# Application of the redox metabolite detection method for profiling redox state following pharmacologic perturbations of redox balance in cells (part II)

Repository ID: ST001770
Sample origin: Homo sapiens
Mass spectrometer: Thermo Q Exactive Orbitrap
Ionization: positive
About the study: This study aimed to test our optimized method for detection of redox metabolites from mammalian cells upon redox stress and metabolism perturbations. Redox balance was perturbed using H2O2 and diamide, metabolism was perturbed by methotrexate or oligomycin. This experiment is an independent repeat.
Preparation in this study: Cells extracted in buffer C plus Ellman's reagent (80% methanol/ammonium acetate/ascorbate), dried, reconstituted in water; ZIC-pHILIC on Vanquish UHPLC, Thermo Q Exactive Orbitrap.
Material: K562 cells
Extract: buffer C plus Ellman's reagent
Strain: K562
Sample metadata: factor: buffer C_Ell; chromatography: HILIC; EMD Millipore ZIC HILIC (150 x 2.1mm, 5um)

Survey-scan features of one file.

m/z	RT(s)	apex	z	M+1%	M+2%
184.073	454	5.7e4	-	-	-
189.087	456	2.3e5	-	-	-
235.128	456	1.1e5	-	-	-
285.091	456	9.8e4	-	-	-
251.185	456	8.3e4	-	-	-
114.055	456	6.6e4	-	-	-
337.030	456	5.6e4	-	-	-
151.111	456	5.5e4	-	-	-
161.092	458	1.2e5	-	-	-
224.058	458	1.2e5	-	-	-
146.092	458	1.1e5	-	-	-
175.043	458	6.9e4	-	-	-
120.055	458	5.4e4	-	-	-
339.263	461	7.2e5	-	-	-
276.143	461	3.0e5	-	-	-
153.040	461	1.3e5	-	-	-
431.383	461	1.3e5	-	-	-
448.362	461	1.3e5	-	-	-
136.021	461	1.2e5	-	-	-
156.987	461	1.0e5	-	-	-
464.372	461	9.8e4	-	-	-
196.979	461	8.6e4	-	-	-
82.014	461	7.0e4	-	-	-
222.097	461	5.7e4	-	-	-
287.221	461	5.7e4	-	-	-
261.144	461	5.6e4	-	-	-
162.119	463	7.8e5	-	-	-
163.109	463	5.1e5	-	-	-
233.063	463	3.0e5	-	-	-
162.167	463	2.5e5	-	-	-
417.208	463	2.0e5	-	-	-
146.111	463	1.6e5	-	-	-
307.064	463	1.6e5	-	-	-
230.113	463	1.5e5	-	-	-
252.095	463	1.3e5	-	-	-
128.953	463	1.3e5	-	-	-
285.081	463	1.1e5	-	-	-
162.056	465	1.7e5	-	-	-
371.112	465	1.7e5	-	-	-
313.175	465	1.0e5	-	-	-
163.042	465	9.1e4	-	-	-
102.091	465	8.5e4	-	-	-
172.152	465	8.2e4	-	-	-
219.195	465	7.0e4	-	-	-
111.055	465	6.8e4	-	-	-
253.129	465	5.8e4	-	-	-
279.101	467	2.9e5	-	-	-
236.013	467	2.4e5	-	-	-
251.074	467	1.4e5	-	-	-
283.000	467	1.1e5	-	-	-
173.055	467	1.0e5	-	-	-
372.065	467	8.0e4	-	-	-
359.202	467	6.4e4	-	-	-
415.211	467	5.0e4	-	-	-
230.186	469	3.2e5	-	-	-
405.569	469	2.6e5	-	-	-
162.122	469	2.2e5	-	-	-
392.192	469	1.7e5	-	-	-
854.093	469	1.3e5	-	-	-
234.185	469	1.3e5	-	-	-
225.098	469	1.2e5	-	-	-
758.566	469	9.7e4	-	-	-
134.081	469	9.7e4	-	-	-
532.083	469	8.7e4	-	-	-
391.127	469	7.7e4	-	-	-
488.357	469	7.2e4	-	-	-
191.110	469	6.4e4	-	-	-
250.187	469	6.2e4	-	-	-
229.093	469	6.1e4	-	-	-
169.133	469	6.0e4	-	-	-
277.088	471	7.6e5	-	-	-
213.063	471	2.8e5	-	-	-
832.112	471	2.5e5	1	45	-
129.066	471	2.3e5	-	-	-
221.113	471	2.1e5	-	-	-
316.187	471	1.5e5	-	-	-
230.006	471	1.5e5	-	-	-
192.086	471	1.4e5	-	-	-
100.112	471	1.1e5	-	-	-
414.176	471	7.5e4	-	-	-
160.097	471	7.1e4	-	-	-
154.134	471	6.6e4	-	-	-
99.044	471	5.0e4	-	-	-
156.102	474	8.1e5	-	-	-
145.049	474	6.7e5	-	-	-
147.022	474	6.1e5	-	-	-
198.096	474	5.7e5	-	-	-
89.034	474	5.4e5	-	-	-
391.101	474	4.9e5	-	-	-
127.039	474	3.9e5	-	-	-
261.120	474	3.7e5	-	-	-
219.026	474	3.6e5	-	-	-
193.094	474	2.2e5	-	-	-
220.070	474	2.2e5	-	-	-
386.146	474	1.9e5	-	-	-
274.187	474	1.9e5	-	-	-
112.075	474	1.6e5	-	-	-
390.105	474	1.4e5	-	-	-
163.060	474	1.2e5	-	-	-
414.140	474	1.2e5	-	-	-
